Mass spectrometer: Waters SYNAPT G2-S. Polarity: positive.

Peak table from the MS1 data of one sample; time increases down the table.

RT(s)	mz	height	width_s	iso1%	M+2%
199	343.9911	8.0e2	188	-	-
204	849.4467	1.2e3	32	-	-
204	347.1810	1.1e3	224	-	-
204	416.0380	9.6e2	44	-	-
207	751.2326	2.0e3	28	-	-
211	400.2325	1.1e3	62	-	-
216	689.1963	1.1e3	147	-	-
216	487.5084	7.5e2	45	-	-
219	710.2009	1.3e3	94	-	-
219	371.0635	1.3e3	200	-	-
219	237.2319	7.6e2	74	-	-
224	728.2238	9.9e2	180	-	-
228	780.1482	2.6e3	202	-	-
228	782.1458	1.5e3	239	61	-
228	357.0662	1.5e3	111	-	-
232	837.2325	1.6e3	196	-	-
232	763.2142	1.4e3	197	40	-
232	497.2319	1.3e3	69	-	-
232	297.0452	1.2e3	175	-	-
236	285.3339	1.2e3	131	-	-
236	723.5086	8.7e2	85	-	-
239	302.1950	2.3e3	15	-	-
239	158.1538	1.1e3	20	-	-
239	294.2056	9.5e2	224	-	-
239	266.9985	9.1e2	114	-	-
239	564.3603	8.4e2	20	-	-
244	486.5007	1.8e3	228	-	-
244	388.3926	9.8e2	44	-	-
244	192.1383	9.4e2	200	-	-
248	752.2319	1.4e3	142	-	-
248	163.0754	8.6e2	138	-	-
253	515.5345	1.2e3	163	-	-
253	457.2693	1.0e3	150	-	-
253	614.1785	1.0e3	37	-	-
253	207.0320	9.9e2	228	-	-
256	214.2527	1.1e3	253	-	-
256	306.3056	8.9e2	150	-	-
256	369.3852	7.8e2	33	-	-
256	341.3510	7.5e2	94	-	-
264	537.1635	1.7e3	62	-	-
264	459.4733	1.1e3	216	-	-
268	550.6255	2.7e3	105	-	-
268	348.3262	9.0e2	37	-	-
273	226.1799	4.4e3	224	17	-
273	375.3466	1.4e3	32	-	-
273	487.5041	8.2e2	122	-	-
276	803.2567	1.2e3	45	-	-
281	538.1626	1.1e3	167	-	-
281	399.2492	8.5e2	114	-	-
281	708.1312	8.4e2	45	-	-
289	614.1743	8.1e2	127	-	-
293	804.2500	8.7e2	48	-	-
296	209.1536	3.2e3	219	-	-
296	781.1540	1.3e3	60	-	-
301	346.3096	1.3e3	107	-	-
301	267.9675	1.1e3	52	-	-
301	124.0871	9.8e2	321	-	-
305	763.2239	7.8e2	53	-	-
309	149.0598	7.7e2	313	-	-
318	348.3244	1.0e3	285	-	-
318	708.1236	7.7e2	155	-	-
325	361.3312	1.3e3	24	-	-
329	139.9148	1.3e3	167	-	-
350	237.1958	1.0e3	333	-	-
358	376.2160	1.6e3	118	-	-
370	750.5566	1.2e3	24	37	-
374	142.0351	1.3e3	37	-	-
378	331.2077	1.2e3	102	-	-
378	256.9641	7.9e2	48	-	-
378	666.3864	7.6e2	40	-	-
381	599.2619	1.5e3	25	-	-
381	687.3162	1.2e3	25	-	-
381	643.2913	9.9e2	17	-	-
381	622.3592	8.8e2	41	-	-
381	731.3445	7.7e2	32	-	-
386	511.2121	1.9e3	20	-	-
386	160.9013	1.7e3	113	-	-
386	555.2371	1.5e3	15	-	-
386	534.3089	1.1e3	20	-	-
386	347.3158	1.0e3	37	-	-
386	178.8735	8.1e2	45	-	-
390	118.1227	2.2e3	25	-	-
390	467.1862	1.9e3	20	-	-
390	490.2856	7.7e2	25	-	-
394	423.1609	2.3e3	28	-	-
394	379.1348	2.2e3	20	-	-
394	363.1615	9.4e2	25	-	-
394	347.3118	7.7e2	60	-	-
398	179.0352	3.8e3	120	-	-
398	335.1100	2.0e3	20	-	-
398	181.0334	2.0e3	97	-	-
398	319.1347	1.5e3	28	-	-
403	120.9824	2.2e3	40	-	-
403	222.1696	1.2e3	24	-	-
403	122.9805	1.1e3	68	-	-
406	182.1903	2.1e3	154	-	-
406	752.2325	1.1e3	37	-	-
415	835.2349	8.6e3	44	51	20
415	275.1088	2.5e3	25	-	-
415	226.1431	2.4e3	32	-	-
